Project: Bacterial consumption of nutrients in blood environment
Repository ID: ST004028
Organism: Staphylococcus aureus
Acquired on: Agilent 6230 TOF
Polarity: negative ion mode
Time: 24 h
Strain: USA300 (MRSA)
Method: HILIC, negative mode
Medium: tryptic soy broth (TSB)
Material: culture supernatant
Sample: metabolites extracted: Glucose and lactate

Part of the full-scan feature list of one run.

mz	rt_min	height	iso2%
90.150	11.10	7.9e3	-
306.918	11.10	7.1e3	-
121.943	11.10	7.0e3	-
297.046	11.12	3.7e4	8
130.956	11.12	1.9e4	-
439.189	11.12	6.3e3	-
126.953	11.12	5.7e3	-
307.077	11.12	5.2e3	-
550.261	11.13	1.8e4	-
351.099	11.13	1.0e4	-
651.242	11.13	7.4e3	-
681.356	11.13	5.2e3	-
629.260	11.15	1.3e4	-
357.041	11.15	1.2e4	-
323.073	11.15	6.5e3	-
315.129	11.15	6.3e3	-
335.061	11.17	1.8e4	-
667.340	11.17	1.3e4	-
547.120	11.17	9.3e3	-
306.080	11.17	6.5e3	-
509.041	11.17	5.8e3	-
103.975	11.17	5.6e3	-
375.148	11.18	7.5e3	-
92.927	11.20	2.0e4	-
266.145	11.20	1.7e4	-
466.268	11.20	9.7e3	-
291.166	11.20	8.0e3	-
140.985	11.22	3.4e4	-
63.982	11.22	5.6e3	-
744.340	11.23	6.7e3	-
397.081	11.27	1.3e4	-
245.124	11.27	9.0e3	-
351.086	11.27	6.2e3	-
463.197	11.28	8.6e3	-
281.102	11.28	7.7e3	-
290.109	11.30	2.4e4	-
285.074	11.30	7.3e3	-
267.108	11.30	6.6e3	-
325.086	11.30	5.2e3	-
352.091	11.32	1.7e4	-
